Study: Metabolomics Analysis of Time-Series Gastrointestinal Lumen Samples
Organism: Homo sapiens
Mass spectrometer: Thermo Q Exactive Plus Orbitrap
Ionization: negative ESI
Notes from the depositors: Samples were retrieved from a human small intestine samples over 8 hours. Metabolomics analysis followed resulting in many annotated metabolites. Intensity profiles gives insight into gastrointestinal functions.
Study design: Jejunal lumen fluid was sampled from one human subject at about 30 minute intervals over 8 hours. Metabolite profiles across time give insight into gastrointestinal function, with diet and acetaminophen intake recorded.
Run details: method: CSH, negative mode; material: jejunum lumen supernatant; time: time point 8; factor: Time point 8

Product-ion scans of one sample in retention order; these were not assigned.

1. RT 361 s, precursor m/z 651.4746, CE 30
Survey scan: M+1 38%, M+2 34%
304.211   100%
321.853   61%
384.824   58%
482.298   51%
574.539   54%

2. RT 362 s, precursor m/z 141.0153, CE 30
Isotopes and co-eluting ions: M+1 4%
103.178   100%
108.609   88%
110.695   90%
116.281   87%

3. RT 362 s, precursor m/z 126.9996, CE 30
74.007   97%
102.584   100%

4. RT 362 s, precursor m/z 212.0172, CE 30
92.049   31%
134.027   7%
136.042   22%
141.000   34%
146.096   48%
148.112   100%
156.011   20%

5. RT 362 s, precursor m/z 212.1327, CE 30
92.049   35%
134.027   5%
136.042   24%
141.000   35%
146.096   52%
148.112   100%
156.011   26%
212.132   6%

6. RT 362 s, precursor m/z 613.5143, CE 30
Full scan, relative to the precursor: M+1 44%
252.242   7%
295.282   28%
296.286   15%
304.212   11%
481.296   34%
515.735   8%
523.518   9%
551.521   10%
552.526   15%
553.530   100%

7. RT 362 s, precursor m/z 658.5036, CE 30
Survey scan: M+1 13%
93.070   57%
171.810   59%
236.001   81%
377.886   57%
435.495   62%
448.439   72%
480.297   100%
564.540   66%

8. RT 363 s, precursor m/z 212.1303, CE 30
92.049   35%
134.027   5%
136.042   26%
141.000   36%
146.096   48%
148.112   100%
156.011   25%

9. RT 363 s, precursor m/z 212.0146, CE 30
92.049   29%
134.027   5%
136.042   21%
141.000   30%
146.096   46%
148.112   100%
156.011   21%

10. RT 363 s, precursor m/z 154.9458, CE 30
91.112   2%
124.009   2%
154.946   100%

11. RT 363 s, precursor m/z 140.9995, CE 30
87.467   100%

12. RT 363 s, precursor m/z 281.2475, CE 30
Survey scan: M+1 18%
70.310   1%
281.248   100%

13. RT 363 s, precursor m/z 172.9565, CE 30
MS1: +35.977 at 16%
76.968   2%
154.946   100%
172.956   20%

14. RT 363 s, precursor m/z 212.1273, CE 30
92.049   32%
134.027   6%
136.042   22%
141.000   35%
146.096   47%
148.112   100%
156.011   19%

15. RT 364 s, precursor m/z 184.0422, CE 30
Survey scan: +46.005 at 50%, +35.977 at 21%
76.968   3%
161.088   1%
166.031   9%
182.026   2%
184.042   100%

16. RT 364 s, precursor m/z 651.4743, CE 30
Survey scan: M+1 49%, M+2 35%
82.332   49%
120.051   48%
123.391   50%
185.662   56%
200.628   100%

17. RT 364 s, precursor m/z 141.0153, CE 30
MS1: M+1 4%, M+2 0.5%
86.193   77%
102.398   100%
126.457   79%

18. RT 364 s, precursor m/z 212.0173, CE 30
92.049   30%
134.027   7%
136.042   25%
141.000   32%
146.096   49%
148.112   100%
156.011   23%

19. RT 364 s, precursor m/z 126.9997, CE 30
70.089   92%
74.092   100%
84.899   94%
84.928   98%
92.097   92%
101.982   95%
103.091   88%
123.048   77%

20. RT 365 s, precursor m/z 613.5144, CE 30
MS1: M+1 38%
201.268   100%
244.346   64%
325.663   69%
514.062   73%

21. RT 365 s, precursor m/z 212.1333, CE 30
92.049   33%
134.027   6%
136.042   20%
141.000   36%
146.096   46%
148.112   100%
156.011   21%

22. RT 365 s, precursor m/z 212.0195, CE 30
92.049   30%
134.027   5%
136.042   20%
141.000   35%
146.096   50%
148.112   100%
156.011   24%

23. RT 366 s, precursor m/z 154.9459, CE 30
72.991   3%
82.011   1%
90.077   1%
94.100   1%
123.003   1%
154.946   100%

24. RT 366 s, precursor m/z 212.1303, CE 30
92.049   32%
134.026   7%
136.042   22%
141.000   31%
146.096   46%
148.112   100%
156.011   22%
212.134   7%

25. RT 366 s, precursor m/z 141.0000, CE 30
95.796   100%
141.000   94%

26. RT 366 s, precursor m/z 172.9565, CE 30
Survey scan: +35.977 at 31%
76.968   2%
154.946   100%
172.956   20%

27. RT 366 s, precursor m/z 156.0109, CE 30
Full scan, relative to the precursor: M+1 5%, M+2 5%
78.972   3%
79.979   3%
92.049   48%
156.011   100%

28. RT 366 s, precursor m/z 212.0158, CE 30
92.049   36%
134.026   6%
136.042   22%
141.000   35%
146.096   46%
148.112   100%
156.011   20%

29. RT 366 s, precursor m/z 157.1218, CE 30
75.007   8%
92.049   3%
93.052   5%
98.937   10%
113.096   3%
113.925   63%
157.122   100%

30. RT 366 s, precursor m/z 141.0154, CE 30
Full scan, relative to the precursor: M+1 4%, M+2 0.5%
127.935   100%
134.697   100%

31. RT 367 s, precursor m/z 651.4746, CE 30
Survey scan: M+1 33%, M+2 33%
191.668   13%
197.158   100%
244.627   15%
308.467   15%
364.266   13%
443.644   13%
523.559   16%

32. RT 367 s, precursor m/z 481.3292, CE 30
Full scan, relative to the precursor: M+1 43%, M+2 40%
77.657   100%
198.835   94%
388.015   99%

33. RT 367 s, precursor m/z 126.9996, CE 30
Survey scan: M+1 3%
73.633   100%
75.749   79%
78.820   83%
102.664   80%
104.856   98%
107.679   81%

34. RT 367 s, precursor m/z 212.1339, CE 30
92.049   34%
134.026   5%
136.042   25%
141.000   36%
146.096   54%
148.112   100%
156.011   23%

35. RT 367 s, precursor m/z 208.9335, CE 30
93.865   14%
127.000   100%
141.016   20%
154.947   24%
191.053   21%
203.103   21%

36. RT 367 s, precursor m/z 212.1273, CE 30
92.049   29%
134.026   5%
136.042   19%
141.000   31%
146.096   48%
148.112   100%
156.011   23%

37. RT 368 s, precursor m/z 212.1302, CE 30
92.049   29%
134.026   7%
136.042   20%
141.000   33%
146.096   47%
148.112   100%
156.011   21%

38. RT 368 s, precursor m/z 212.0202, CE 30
92.049   32%
134.026   7%
136.042   23%
141.000   32%
146.096   47%
148.112   100%
156.011   20%

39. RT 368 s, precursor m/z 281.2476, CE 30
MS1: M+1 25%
116.971   1%
281.248   100%

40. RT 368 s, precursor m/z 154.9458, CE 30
72.991   4%
82.367   1%
119.923   1%
154.946   100%

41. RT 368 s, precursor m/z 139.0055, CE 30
73.561   5%
85.945   5%
96.959   100%
139.006   27%

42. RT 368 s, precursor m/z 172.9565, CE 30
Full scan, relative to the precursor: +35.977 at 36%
154.946   100%
172.956   21%

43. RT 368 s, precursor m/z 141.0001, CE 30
76.004   81%
92.105   100%
96.960   88%
102.969   84%
117.082   82%
130.134   81%

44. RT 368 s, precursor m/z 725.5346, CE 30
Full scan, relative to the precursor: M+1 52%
94.966   93%
100.885   92%
203.114   95%
212.906   100%
340.834   91%
535.017   95%
720.160   96%

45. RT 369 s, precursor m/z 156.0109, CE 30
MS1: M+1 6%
78.972   3%
79.979   3%
92.049   44%
156.011   100%

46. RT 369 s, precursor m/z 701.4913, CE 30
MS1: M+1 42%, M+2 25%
203.107   100%
393.014   78%
434.743   88%
694.394   77%

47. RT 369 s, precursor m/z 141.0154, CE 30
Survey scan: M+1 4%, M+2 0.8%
70.046   88%
71.469   88%
109.195   97%
121.196   100%
127.642   90%
132.360   92%

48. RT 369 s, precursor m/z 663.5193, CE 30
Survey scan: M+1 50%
90.978   50%
216.248   50%
220.167   59%
281.007   47%
304.206   100%

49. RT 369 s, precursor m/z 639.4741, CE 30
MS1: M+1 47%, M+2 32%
83.040   85%
203.108   100%
389.868   80%
445.162   83%
535.152   86%

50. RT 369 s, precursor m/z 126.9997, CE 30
94.001   100%

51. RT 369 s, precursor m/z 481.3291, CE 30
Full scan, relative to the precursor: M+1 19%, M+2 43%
71.658   100%
84.456   80%
108.569   82%
201.283   100%
336.776   88%
396.186   85%

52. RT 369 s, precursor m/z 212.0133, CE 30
92.049   32%
134.027   6%
136.042   24%
141.000   33%
146.096   52%
148.112   100%
156.011   22%

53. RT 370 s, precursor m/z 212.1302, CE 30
92.049   33%
134.027   6%
136.042   24%
141.000   32%
146.096   49%
148.112   100%
156.011   23%

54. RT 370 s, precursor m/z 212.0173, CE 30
92.049   30%
134.026   4%
136.042   22%
141.000   34%
146.096   50%
148.112   100%
156.011   22%

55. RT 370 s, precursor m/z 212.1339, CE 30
92.049   34%
134.026   8%
136.042   26%
141.000   36%
146.096   49%
148.112   100%
156.011   22%

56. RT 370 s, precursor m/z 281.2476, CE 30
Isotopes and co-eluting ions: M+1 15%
204.003   1%
281.248   100%

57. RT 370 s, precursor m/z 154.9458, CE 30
72.991   3%
86.186   1%
88.714   1%
115.517   1%
154.946   100%

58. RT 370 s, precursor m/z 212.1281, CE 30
92.049   30%
134.026   5%
136.042   21%
141.000   33%
146.096   44%
148.112   100%
156.011   23%

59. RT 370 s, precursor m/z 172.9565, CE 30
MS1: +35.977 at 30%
154.946   100%
172.956   19%

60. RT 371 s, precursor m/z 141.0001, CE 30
100.712   94%
102.785   98%
105.194   100%
